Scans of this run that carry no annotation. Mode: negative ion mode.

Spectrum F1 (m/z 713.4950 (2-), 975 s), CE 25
152.996, 1384; 253.219, 466; 255.233, 4397; 279.233, 5435
280.236, 931; 281.248, 10000; 282.253, 1315; 283.263, 461
391.226, 1366; 415.227, 1254; 417.239, 906; 581.372, 541
713.496, 981; 1145.753, 533

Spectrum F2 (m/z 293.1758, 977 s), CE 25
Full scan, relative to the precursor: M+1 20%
192.114, 357; 193.159, 3313; 220.146, 1558; 221.154, 7349
236.077, 325; 236.105, 10000; 249.186, 1942; 293.176, 5249

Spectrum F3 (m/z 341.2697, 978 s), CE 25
75.008, 10000; 89.023, 3970; 158.105, 2167; 179.055, 2402
192.022, 2089; 192.145, 2001; 281.088, 2871; 283.262, 2252
297.243, 6294; 304.068, 2549

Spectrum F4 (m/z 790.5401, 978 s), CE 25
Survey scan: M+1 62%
255.232, 2098; 283.264, 6021; 301.205, 4370; 301.247, 2397
327.234, 10000; 470.012, 1328; 790.544, 6172

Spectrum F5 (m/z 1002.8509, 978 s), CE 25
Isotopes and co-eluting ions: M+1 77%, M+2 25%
110.950, 553; 144.963, 591; 228.029, 1252; 228.052, 549
283.243, 2671; 295.164, 554; 301.213, 813; 327.233, 10000
369.811, 499; 505.049, 584; 839.959, 643

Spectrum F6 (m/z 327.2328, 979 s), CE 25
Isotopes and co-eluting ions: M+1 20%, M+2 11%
110.956, 1556; 283.243, 5039; 301.236, 4724; 327.229, 10000

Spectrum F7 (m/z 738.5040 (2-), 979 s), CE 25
87.661, 868; 152.995, 1192; 255.233, 1396; 279.233, 10000
279.262, 838; 280.237, 2260; 281.248, 4583; 283.262, 932
301.224, 2136; 303.235, 3083; 307.264, 4404; 309.282, 924
415.224, 2012; 738.508, 2365

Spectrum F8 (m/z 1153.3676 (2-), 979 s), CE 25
81.795, 901; 127.761, 844; 152.996, 1853; 179.225, 840
201.421, 944; 217.826, 889; 255.233, 5747; 279.232, 4226
281.249, 10000; 282.254, 1635; 383.498, 828; 391.230, 2922
744.947, 985; 2039.261, 949

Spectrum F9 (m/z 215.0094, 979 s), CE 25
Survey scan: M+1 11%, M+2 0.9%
154.946, 54; 215.009, 10000

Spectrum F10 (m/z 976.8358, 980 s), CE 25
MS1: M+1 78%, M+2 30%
90.306, 612; 102.284, 712; 197.356, 762; 283.244, 3477
301.212, 2786; 327.233, 10000

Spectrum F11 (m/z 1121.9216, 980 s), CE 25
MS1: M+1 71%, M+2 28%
78.958, 674; 127.122, 528; 168.042, 1649; 281.248, 3088
283.263, 776; 301.217, 1599; 335.849, 485; 546.016, 488
777.627, 1729; 779.647, 5127; 886.029, 508; 1061.902, 10000

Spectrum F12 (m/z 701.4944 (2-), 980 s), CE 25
152.995, 1750; 255.233, 7329; 256.236, 661; 279.231, 655
281.248, 10000; 282.252, 1032; 303.348, 364; 391.227, 2145
392.229, 378; 417.243, 721; 566.601, 356; 569.373, 598
930.975, 393; 1121.742, 525

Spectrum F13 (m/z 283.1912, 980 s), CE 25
78.900, 740; 107.049, 1005; 215.010, 1170; 221.191, 1776
239.201, 1191; 265.181, 2874; 270.948, 888; 283.195, 10000

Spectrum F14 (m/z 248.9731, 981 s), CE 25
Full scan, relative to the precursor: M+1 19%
112.985, 139; 248.973, 10000

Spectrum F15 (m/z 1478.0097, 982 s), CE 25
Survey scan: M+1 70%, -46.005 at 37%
78.958, 3533; 152.995, 5283; 279.233, 10000; 281.249, 2722
290.100, 1069; 301.235, 4026; 307.265, 1771; 342.329, 1019
357.314, 1049; 415.226, 4087; 416.228, 1159; 697.484, 2469
723.496, 2661; 1478.028, 4504

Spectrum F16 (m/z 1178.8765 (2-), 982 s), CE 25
98.278, 1209; 152.994, 1316; 255.233, 1621; 279.233, 8618
280.235, 2007; 281.249, 10000; 282.252, 2035; 301.235, 2593
307.263, 2030; 391.229, 1199; 415.226, 2512; 552.371, 1248
713.994, 1396; 727.005, 1306

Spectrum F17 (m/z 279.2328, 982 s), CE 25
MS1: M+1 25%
139.163, 166; 279.233, 10000

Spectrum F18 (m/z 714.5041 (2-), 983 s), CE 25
152.994, 726; 255.233, 6543; 256.236, 547; 279.233, 10000
280.235, 598; 281.248, 4729; 282.252, 1129; 283.260, 515
307.265, 1910; 391.226, 765; 392.232, 516; 452.278, 610
714.509, 9668; 880.454, 494

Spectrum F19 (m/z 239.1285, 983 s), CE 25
79.939, 1823; 89.860, 2069; 195.103, 3584; 195.138, 10000
223.207, 2184; 239.129, 6523

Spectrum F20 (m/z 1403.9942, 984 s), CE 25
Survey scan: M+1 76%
78.958, 2900; 96.968, 380; 152.995, 4539; 155.999, 362
255.233, 10000; 281.248, 5142; 301.219, 972; 391.226, 5396
409.238, 2012; 417.241, 1232; 673.482, 6582; 729.510, 656
809.476, 622; 1403.992, 5933

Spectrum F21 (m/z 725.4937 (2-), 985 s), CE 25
152.995, 1674; 229.126, 539; 245.011, 327; 279.233, 10000
280.236, 2529; 281.248, 8125; 282.252, 1376; 283.264, 367
415.225, 2430; 416.228, 417; 417.239, 609; 638.630, 301
725.504, 556

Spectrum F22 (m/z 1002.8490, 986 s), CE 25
110.939, 2798; 137.063, 3022; 237.216, 2401; 254.021, 2231
283.243, 3008; 327.232, 10000

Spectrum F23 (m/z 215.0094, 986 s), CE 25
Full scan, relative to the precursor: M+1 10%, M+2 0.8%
215.009, 10000; 215.049, 56; 215.058, 94; 215.127, 121

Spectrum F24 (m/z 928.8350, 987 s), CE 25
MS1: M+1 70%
200.135, 336; 253.216, 2605; 255.233, 10000; 281.248, 795
301.230, 1859; 572.841, 423

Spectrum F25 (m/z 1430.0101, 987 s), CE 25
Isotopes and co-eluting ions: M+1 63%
78.958, 3584; 152.995, 6025; 255.233, 10000; 279.234, 1925
281.248, 5259; 283.263, 1494; 301.234, 2474; 391.226, 4966
409.238, 1791; 415.228, 1102; 417.238, 1793; 673.480, 2900
699.497, 3247; 1430.001, 6006

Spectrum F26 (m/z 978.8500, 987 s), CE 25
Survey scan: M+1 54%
110.949, 1969; 241.831, 1842; 303.232, 10000; 338.898, 1584
646.621, 2235; 766.297, 1832; 768.591, 2278

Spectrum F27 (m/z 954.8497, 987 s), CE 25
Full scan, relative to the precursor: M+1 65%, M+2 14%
238.896, 733; 279.233, 3792; 281.249, 10000; 301.215, 1492
367.413, 651; 401.281, 565; 602.056, 587; 631.335, 572
910.385, 613

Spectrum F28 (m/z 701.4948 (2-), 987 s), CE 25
152.996, 1136; 255.232, 6177; 256.237, 2076; 279.920, 750
281.248, 10000; 282.251, 3674; 301.213, 3242; 391.229, 2087
417.241, 856; 418.247, 849; 526.892, 834; 1158.652, 811
1386.793, 751

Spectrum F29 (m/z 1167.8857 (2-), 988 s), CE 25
152.995, 2209; 255.233, 6089; 256.235, 1573; 279.233, 2898
281.249, 10000; 283.265, 1536; 301.232, 4373; 312.189, 1449
391.225, 1511; 419.257, 1530; 482.892, 1450; 830.852, 1646
1193.492, 1462; 1848.812, 2007

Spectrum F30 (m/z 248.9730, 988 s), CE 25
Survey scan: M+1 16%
112.985, 232; 248.973, 10000

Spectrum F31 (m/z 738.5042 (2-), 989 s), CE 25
78.677, 1613; 136.561, 1115; 152.995, 2253; 196.042, 1250
255.233, 4685; 279.233, 10000; 280.238, 1293; 281.249, 4158
301.205, 2568; 303.233, 9966; 307.266, 3547; 415.227, 1881
738.505, 5723; 864.159, 1240

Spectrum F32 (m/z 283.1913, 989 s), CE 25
114.852, 664; 221.190, 857; 239.203, 1436; 240.801, 795
265.181, 1414; 283.194, 10000

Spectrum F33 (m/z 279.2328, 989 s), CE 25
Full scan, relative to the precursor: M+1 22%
261.115, 198; 279.233, 10000

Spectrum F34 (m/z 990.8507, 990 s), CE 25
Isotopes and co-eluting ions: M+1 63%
77.917, 917; 99.076, 1074; 110.143, 923; 110.948, 1096
187.941, 1454; 231.931, 1080; 283.242, 2329; 301.216, 2539
327.233, 10000; 656.595, 1149

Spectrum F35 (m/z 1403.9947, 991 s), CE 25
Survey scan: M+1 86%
78.958, 2115; 152.995, 4473; 255.233, 10000; 256.238, 532
281.249, 4983; 301.221, 560; 391.225, 4761; 402.986, 506
409.236, 1633; 417.241, 1027; 673.483, 6528; 1403.989, 5566

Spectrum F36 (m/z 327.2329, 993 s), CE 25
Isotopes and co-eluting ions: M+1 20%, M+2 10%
75.007, 1838; 110.943, 2271; 124.841, 1697; 229.196, 1829
281.250, 2264; 283.243, 6440; 301.221, 10000; 304.833, 2052
327.230, 9697

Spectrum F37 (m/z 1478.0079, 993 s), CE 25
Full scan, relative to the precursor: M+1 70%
142.181, 3765; 152.995, 3884; 231.088, 4998; 279.233, 10000
415.223, 4834; 1270.971, 4280

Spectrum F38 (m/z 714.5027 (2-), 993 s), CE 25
76.462, 1415; 137.594, 1564; 144.910, 1556; 228.671, 2756
255.233, 9282; 279.234, 7896; 281.248, 10000; 282.253, 2751
283.262, 1938; 301.219, 1835; 307.264, 3416; 391.226, 3569
714.513, 2267

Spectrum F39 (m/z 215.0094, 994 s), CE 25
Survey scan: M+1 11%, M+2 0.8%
215.009, 10000; 215.048, 68; 215.058, 83; 215.127, 119

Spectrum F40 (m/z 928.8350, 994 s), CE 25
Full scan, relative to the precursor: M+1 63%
87.975, 1223; 96.565, 1204; 279.233, 10000; 301.222, 5444

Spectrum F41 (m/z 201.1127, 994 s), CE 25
82.103, 311; 95.950, 316; 97.028, 576; 112.939, 355
139.076, 975; 139.112, 2715; 157.086, 1115; 158.893, 994
159.893, 452; 164.835, 478; 183.101, 1860; 201.113, 10000

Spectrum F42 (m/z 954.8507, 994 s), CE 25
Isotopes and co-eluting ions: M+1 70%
75.835, 1921; 81.831, 2198; 91.353, 2031; 121.071, 1945
230.169, 2108; 279.233, 10000

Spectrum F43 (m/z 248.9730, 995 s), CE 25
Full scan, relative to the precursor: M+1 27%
112.985, 143; 248.973, 10000

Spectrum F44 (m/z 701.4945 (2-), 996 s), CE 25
78.547, 642; 115.642, 559; 189.766, 703; 227.799, 771
231.620, 676; 255.232, 6392; 256.237, 901; 281.248, 10000
282.252, 1181; 296.580, 880; 391.227, 2325; 701.502, 897
787.924, 740; 936.728, 788

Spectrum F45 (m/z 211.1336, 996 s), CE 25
99.044, 1578; 121.968, 1639; 138.964, 1382; 149.096, 1765
167.107, 7344; 167.143, 4456; 178.858, 7778; 179.859, 4768
182.953, 1707; 211.134, 10000

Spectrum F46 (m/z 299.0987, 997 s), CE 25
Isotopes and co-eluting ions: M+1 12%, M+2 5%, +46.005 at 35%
196.994, 2888; 239.041, 10000; 257.052, 2130; 299.099, 2556

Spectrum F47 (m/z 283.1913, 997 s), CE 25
110.955, 1007; 172.827, 928; 239.201, 1667; 265.181, 3343
283.195, 10000

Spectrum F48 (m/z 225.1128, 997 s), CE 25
120.157, 942; 148.900, 1332; 163.112, 1512; 163.887, 1942
164.894, 3384; 180.947, 1255; 181.086, 1368; 181.123, 1436
181.159, 1516; 192.889, 2098; 207.102, 2162; 225.113, 10000

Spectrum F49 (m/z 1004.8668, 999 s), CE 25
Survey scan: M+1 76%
120.020, 385; 168.058, 606; 229.129, 471; 229.194, 471
254.882, 356; 280.910, 417; 283.242, 2966; 301.227, 510
327.191, 767; 327.233, 10000; 387.765, 365; 957.317, 459

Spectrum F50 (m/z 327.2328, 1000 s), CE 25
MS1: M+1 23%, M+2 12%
75.007, 2366; 113.915, 2284; 133.975, 2625; 143.109, 2201
283.242, 10000; 301.236, 5922

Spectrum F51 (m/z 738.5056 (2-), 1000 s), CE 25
78.680, 1029; 144.917, 1146; 228.201, 1261; 255.233, 3765
279.233, 5635; 281.248, 1935; 301.231, 1184; 303.234, 10000
307.264, 1443; 415.225, 1158; 452.279, 1038; 738.515, 3955
1092.809, 925; 1425.496, 984

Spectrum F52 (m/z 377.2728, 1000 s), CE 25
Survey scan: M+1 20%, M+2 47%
143.157, 3108; 301.199, 7603; 301.242, 10000; 308.759, 3511

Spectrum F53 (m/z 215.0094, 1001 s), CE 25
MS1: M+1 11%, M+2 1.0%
214.961, 57; 214.970, 59; 215.009, 10000; 215.048, 52
215.059, 72; 215.128, 124

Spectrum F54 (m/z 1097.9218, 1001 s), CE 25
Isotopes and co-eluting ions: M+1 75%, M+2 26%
78.958, 455; 168.042, 1292; 255.232, 1149; 283.264, 2090
753.629, 4375; 781.661, 2488; 1037.901, 10000

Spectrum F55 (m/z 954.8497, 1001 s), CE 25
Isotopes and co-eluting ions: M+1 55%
210.269, 2686; 228.063, 2820; 228.085, 3884; 277.217, 10000
279.234, 4780; 301.229, 3948; 365.343, 2773; 420.428, 2791
557.010, 2717; 699.399, 2783

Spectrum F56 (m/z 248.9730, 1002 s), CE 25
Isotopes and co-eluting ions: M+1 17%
112.985, 343; 248.973, 10000

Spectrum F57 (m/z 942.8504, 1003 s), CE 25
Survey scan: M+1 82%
168.050, 573; 279.233, 10000; 281.252, 635; 301.202, 763
301.241, 1288; 607.863, 503

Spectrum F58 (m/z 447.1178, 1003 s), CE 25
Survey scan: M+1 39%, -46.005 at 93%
77.984, 2996; 110.941, 4617; 128.878, 3386; 130.847, 3596
187.073, 3643; 227.104, 10000; 301.228, 6958; 307.268, 3286

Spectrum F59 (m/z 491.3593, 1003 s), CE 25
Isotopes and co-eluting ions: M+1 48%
144.899, 9189; 179.942, 8950; 255.847, 8384; 421.105, 8716
473.562, 10000

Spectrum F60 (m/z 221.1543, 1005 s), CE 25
110.945, 340; 144.897, 697; 145.897, 386; 152.047, 1869
159.884, 1603; 160.892, 1627; 161.894, 536; 177.034, 1625
177.091, 433; 177.913, 403; 188.887, 1281; 189.888, 654
203.069, 399; 221.154, 10000

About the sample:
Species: Mus musculus
MS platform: Thermo Q Exactive Plus Orbitrap
Preparation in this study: Liver lipids extracted by MTBE/methanol/water, dried under nitrogen; reversed-phase C18 UPLC; Q Exactive Plus, positive and negative ESI, MS1 200-1800, HCD MS2; LipidSearch identification.
Material: liver
Treatment: 24 h fasting, no NAC
Method: negative mode, reversed phase C18
Genotype: wild type
Sample: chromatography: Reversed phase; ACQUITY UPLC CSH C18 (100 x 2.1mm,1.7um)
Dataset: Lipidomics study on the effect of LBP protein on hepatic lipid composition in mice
